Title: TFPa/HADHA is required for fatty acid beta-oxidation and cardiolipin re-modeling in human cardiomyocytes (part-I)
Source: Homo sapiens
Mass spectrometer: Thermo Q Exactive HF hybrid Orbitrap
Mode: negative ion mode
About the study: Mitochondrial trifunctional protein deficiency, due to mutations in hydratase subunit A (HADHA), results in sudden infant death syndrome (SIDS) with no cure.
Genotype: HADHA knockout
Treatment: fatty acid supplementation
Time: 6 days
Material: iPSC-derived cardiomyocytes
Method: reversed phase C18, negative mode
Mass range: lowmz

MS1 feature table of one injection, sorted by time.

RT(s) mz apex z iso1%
558 806.627 1.3e5 1 36
558 215.896 1.4e5 - -
559 277.028 1.2e5 - -
560 112.984 1.0e6 - -
561 212.018 8.0e5 - -
561 212.056 2.5e5 - -
562 146.024 1.3e5 - -
563 116.920 2.7e5 - -
563 211.227 2.0e5 - -
563 212.927 2.1e5 - -
564 220.020 2.4e5 - -
564 212.050 1.4e5 - -
565 212.059 4.0e5 - -
565 116.024 2.0e5 - -
565 118.040 4.4e5 - -
566 212.130 7.8e5 - -
566 701.496 2.2e5 2 78
566 417.322 1.4e5 - -
566 212.021 6.6e5 - -
567 208.353 1.5e5 - -
567 215.897 1.4e5 - -
567 122.035 2.0e5 - -
568 141.052 2.3e5 - -
568 121.040 1.7e5 - -
569 132.056 2.8e5 - -
569 212.097 1.2e5 - -
569 212.926 2.7e5 - -
569 211.229 2.4e5 - -
569 160.979 1.4e5 - -
569 369.159 1.2e5 - -
570 212.020 7.5e5 - -
570 102.931 2.9e5 - -
570 714.503 1.6e5 - -
570 806.627 1.4e5 - -
571 212.052 1.4e5 - -
572 212.017 7.7e5 1 6
573 116.927 8.2e5 - -
574 116.927 9.1e5 - -
574 605.447 1.6e5 1 20
576 172.957 1.2e5 - -
576 245.068 1.5e5 - -
576 156.056 1.5e5 - -
577 212.128 7.6e5 - -
577 212.015 5.6e5 - -
577 299.006 1.3e5 - -
578 212.020 7.5e5 - -
578 156.980 6.7e5 - -
578 819.641 4.4e5 - -
578 116.920 2.8e5 - -
578 481.331 2.0e5 1 27
578 113.060 1.6e5 - -
578 339.200 1.6e5 - -
578 140.985 1.5e5 - -
578 395.266 1.4e5 - -
578 795.596 1.4e5 - -
578 216.934 1.3e5 - -
578 341.128 1.2e5 - -
578 139.006 6.0e5 - -
578 805.625 2.4e5 - -
578 329.191 1.4e5 - -
578 473.282 1.4e5 - -
578 273.135 1.2e5 - -
579 157.051 2.1e5 - -
580 212.131 8.3e5 1 10
580 128.034 1.2e5 - -
583 212.927 2.4e5 - -
583 211.227 2.1e5 - -
583 119.024 2.1e5 - -
584 595.543 1.4e5 - -
584 581.527 1.4e5 - -
584 877.665 1.7e5 - -
584 253.217 1.3e5 - -
585 212.056 2.1e5 - -
585 212.065 1.0e6 - -
585 212.048 1.5e5 - -
585 208.350 1.5e5 - -
587 102.931 2.7e5 - -
587 469.266 1.6e5 - -
587 212.097 1.5e5 - -
587 212.134 6.2e5 - -
589 201.025 5.1e5 - -
589 820.643 2.7e5 1 42
589 121.040 1.8e5 - -
589 345.138 1.6e5 - -
589 269.212 1.4e5 - -
589 140.986 1.3e5 - -
589 878.667 1.4e5 - -
589 763.578 1.2e5 - -
590 215.899 1.4e5 - -
590 212.926 2.6e5 - -
591 623.574 2.7e5 - -
592 185.910 1.4e5 - -
592 141.052 3.2e5 - -
592 145.051 1.6e5 - -
592 299.006 1.3e5 - -
592 197.048 1.2e5 - -
592 140.985 1.8e5 - -
593 212.019 8.2e5 - -
593 212.134 5.9e5 - -
593 212.052 1.6e5 - -
593 208.352 1.5e5 - -
594 133.040 1.3e5 - -
594 403.307 1.3e5 - -
596 117.045 1.4e5 - -
596 212.925 2.3e5 - -
597 849.632 1.2e5 - -
597 141.052 3.6e5 - -
597 121.943 2.3e5 - -
597 578.418 1.5e5 - -
598 156.990 1.4e5 - -
598 212.093 3.0e5 - -
598 172.993 1.6e5 - -
598 212.097 1.6e5 - -
598 258.252 1.6e5 - -
599 122.035 1.8e5 - -
599 391.431 1.2e5 - -
599 127.036 3.0e5 - -
599 620.465 2.2e5 - -
599 934.729 1.9e5 - -
599 391.259 1.8e5 - -
599 915.722 1.7e5 1 73
599 145.051 1.6e5 - -
599 369.159 1.3e5 - -
599 253.217 1.3e5 - -
599 133.051 1.3e5 - -
600 507.375 6.0e5 1 28
600 493.359 2.9e5 1 13
600 394.288 2.6e5 - -
600 417.322 2.4e5 - -
600 212.054 2.0e5 - -
600 578.417 1.9e5 - -
600 107.024 1.8e5 - -
600 157.970 1.7e5 - -
600 1001.807 1.7e5 - -
600 326.188 1.7e5 - -
600 380.273 1.4e5 - -
600 285.271 1.4e5 - -
600 373.314 1.4e5 - -
600 363.203 1.3e5 - -
600 373.187 1.3e5 - -
600 832.662 1.2e5 - -
600 212.134 5.9e5 - -
600 212.926 2.5e5 - -
600 211.228 2.4e5 - -
600 212.100 1.5e5 - -
601 212.131 8.1e5 - -
601 109.039 3.1e5 - -
601 329.191 1.6e5 - -
601 116.971 4.5e5 - -
601 185.081 1.3e5 - -
601 143.070 1.2e5 - -
601 349.242 1.2e5 - -
602 212.016 7.4e5 - -
602 144.056 2.8e5 - -
602 215.896 1.4e5 - -
603 156.056 1.3e5 - -
604 297.244 1.8e5 - -
604 212.097 1.4e5 - -
604 172.957 1.3e5 - -
604 508.376 1.2e5 - -
604 178.061 1.4e5 - -
605 171.066 1.3e5 - -
605 212.133 5.9e5 - -
605 158.938 1.9e5 - -
606 127.037 1.9e5 - -
607 212.925 1.8e5 - -
607 122.035 1.9e5 - -
607 211.229 1.7e5 - -
607 216.934 1.6e5 - -
607 303.233 1.2e5 - -
608 208.354 1.5e5 - -
609 101.932 8.1e5 - -
609 805.625 1.2e5 - -
609 185.910 1.4e5 - -
610 212.052 1.4e5 - -
610 119.946 8.4e5 - -
610 118.968 1.8e5 - -
610 117.927 1.3e5 - -
611 243.953 7.3e5 - -
611 212.059 4.4e5 - -
611 121.943 3.1e5 - -
611 212.093 2.8e5 - -
611 116.971 4.4e5 - -
611 363.257 2.0e5 - -
611 133.040 1.4e5 - -
611 160.979 1.3e5 - -
612 117.008 1.4e5 - -
612 139.006 6.6e5 - -
612 915.723 2.8e5 - -
612 967.753 1.8e5 1 83
612 101.980 1.6e5 - -
612 943.739 1.6e5 - -
612 917.725 1.5e5 - -
612 223.984 1.4e5 - -
613 212.056 2.3e5 - -
613 369.159 1.5e5 - -
613 391.148 1.5e5 - -
613 316.984 1.4e5 - -
614 331.267 5.8e5 - -
614 236.971 4.5e5 - -
614 619.462 4.3e5 1 46
614 577.415 3.7e5 - -
614 892.683 2.9e5 - -
614 941.738 2.5e5 1 75
614 339.200 2.5e5 - -
614 705.553 2.1e5 - -
614 121.028 2.0e5 - -
614 445.353 1.8e5 - -
614 508.376 1.7e5 - -
614 282.252 1.5e5 - -
614 345.138 1.5e5 - -
614 916.727 1.5e5 - -
614 294.179 1.4e5 - -
614 831.660 1.4e5 - -
614 533.407 1.3e5 - -
614 849.633 1.2e5 - -
615 102.956 2.1e5 - -
615 317.161 1.8e5 - -
615 132.056 3.1e5 - -
615 820.643 2.8e5 - -
615 465.326 2.6e5 - -
615 777.594 2.4e5 - -
615 934.730 1.9e5 - -
615 311.296 1.6e5 - -
615 269.212 1.5e5 - -
615 389.291 1.5e5 - -
615 208.351 1.5e5 - -
615 165.040 1.3e5 - -
615 360.148 1.2e5 - -
615 239.059 1.4e5 - -
617 215.897 1.5e5 - -
617 208.352 1.5e5 - -
617 117.045 1.3e5 - -
618 857.741 1.3e5 - -
618 123.055 1.3e5 - -
619 143.990 3.6e5 - -
619 114.935 2.6e5 - -
619 279.233 2.6e5 - -
619 416.284 1.4e5 - -
619 227.092 1.4e5 - -
619 865.707 1.3e5 - -
619 130.040 3.3e5 - -
619 323.220 2.2e5 - -
619 135.035 2.0e5 - -
619 379.198 1.8e5 - -
619 256.959 1.4e5 - -
620 212.926 2.6e5 - -
620 337.236 2.3e5 - -
620 211.227 2.2e5 - -
620 172.957 1.9e5 - -
620 901.751 1.8e5 1 27
620 157.051 1.5e5 - -
620 212.133 7.6e5 - -
620 212.093 2.5e5 - -
620 330.964 2.0e5 - -
620 199.170 1.5e5 - -
620 248.960 1.4e5 - -
620 116.933 1.3e5 - -
621 891.723 3.0e5 1 77
621 255.073 2.7e5 - -
621 351.252 2.5e5 - -
621 927.768 1.7e5 1 67
621 341.128 1.6e5 - -
621 391.258 1.6e5 - -
621 259.119 1.4e5 - -
621 453.235 1.3e5 - -
621 437.239 1.3e5 - -
621 231.052 1.3e5 - -
621 212.016 6.9e5 - -
621 120.055 3.7e5 - -
622 294.179 1.9e5 - -
622 391.198 1.6e5 - -
622 186.039 1.3e5 - -
622 157.011 1.2e5 - -
622 141.052 5.3e5 - -
622 917.739 3.6e5 1 68
622 358.995 2.5e5 - -
622 114.935 2.1e5 - -
622 333.155 1.6e5 - -
622 578.417 1.5e5 - -
622 316.984 1.5e5 - -
622 241.108 1.4e5 - -
623 359.154 3.1e5 - -
623 389.291 1.8e5 - -
623 239.095 1.8e5 - -
623 620.464 1.5e5 - -
623 185.081 1.2e5 - -
623 129.055 1.2e5 - -
623 212.018 8.4e5 - -
623 172.993 1.6e5 - -
624 212.097 1.4e5 - -
624 300.127 1.3e5 - -
624 297.280 1.3e5 - -
625 139.006 5.3e5 - -
625 166.993 1.3e5 - -
625 211.230 1.2e5 - -
627 118.003 1.6e5 - -
627 142.040 1.7e5 - -
627 391.319 1.6e5 - -
627 212.093 2.3e5 - -
628 212.052 1.7e5 - -
628 114.935 2.7e5 - -
628 137.034 1.3e5 - -
629 116.927 9.9e5 - -
629 243.953 8.5e5 - -
629 101.932 8.4e5 - -
629 139.006 5.7e5 - -
629 116.920 2.5e5 - -
629 102.931 2.4e5 - -
629 831.658 1.7e5 - -
629 777.593 1.7e5 - -
629 291.044 1.6e5 - -
629 208.350 1.3e5 - -
629 805.625 1.3e5 - -
629 1001.807 1.2e5 - -
630 391.258 1.5e5 - -
630 215.899 1.4e5 - -
630 473.282 1.3e5 - -
630 185.910 1.5e5 - -
630 121.039 1.6e5 - -
630 138.019 1.2e5 - -
631 144.027 2.0e5 - -
631 211.228 1.9e5 - -
631 369.159 1.4e5 - -
631 212.130 8.2e5 1 12
631 969.769 1.5e5 1 82
631 101.980 1.3e5 - -
631 944.757 1.2e5 - -
632 672.416 1.3e5 - -
634 139.006 5.6e5 - -
634 141.052 4.5e5 - -
634 493.360 1.7e5 - -
634 157.970 1.6e5 - -
634 305.023 1.3e5 - -
635 102.931 2.5e5 - -
635 220.020 1.6e5 - -
635 831.659 1.6e5 - -
635 877.665 1.2e5 1 44
637 114.935 2.3e5 - -
637 160.973 2.6e5 - -
637 212.055 2.4e5 - -
637 211.227 1.9e5 - -
637 212.926 1.8e5 - -
637 118.968 1.5e5 - -
638 212.050 1.7e5 - -
638 212.101 1.4e5 - -
638 212.065 8.3e5 - -
638 208.351 1.6e5 - -
639 943.753 3.1e5 1 49
639 117.008 1.4e5 - -
640 212.131 8.0e5 - -
641 166.983 1.6e5 - -
641 379.197 2.4e5 - -
641 391.198 2.1e5 - -
641 256.959 1.9e5 - -
641 129.055 1.6e5 - -
641 180.972 1.5e5 - -
641 347.171 1.5e5 - -
641 867.722 1.4e5 - -
641 352.213 1.4e5 - -
641 305.023 1.3e5 - -
641 209.066 1.2e5 - -
641 375.203 1.2e5 - -
641 395.192 1.2e5 - -
641 143.070 1.2e5 - -
641 276.992 8.3e5 - -
641 188.971 6.3e5 - -
641 323.220 4.8e5 - -
641 344.979 4.5e5 - -
641 291.007 4.5e5 - -
641 337.236 3.5e5 - -
641 893.738 3.4e5 - -
641 358.995 3.3e5 - -
641 903.768 3.1e5 1 50
641 383.174 3.1e5 - -
641 164.046 2.8e5 - -
641 270.975 2.8e5 - -
641 333.155 2.7e5 - -
641 351.252 2.5e5 - -
641 273.979 2.4e5 - -
641 365.267 2.1e5 - -
641 258.252 1.8e5 - -
641 455.250 1.7e5 - -
641 705.553 1.7e5 - -
641 187.097 1.7e5 - -
641 407.192 1.7e5 - -
641 469.266 1.7e5 - -
641 363.203 1.7e5 - -
641 145.050 1.5e5 - -
641 313.192 1.5e5 - -
641 558.329 1.4e5 - -
641 157.011 1.4e5 - -
641 895.741 1.4e5 1 45
641 137.034 1.4e5 - -
641 349.236 1.4e5 - -
641 466.328 1.3e5 - -
641 185.081 1.3e5 - -
641 218.006 1.3e5 - -
641 405.268 1.3e5 - -
642 171.138 3.6e5 - -
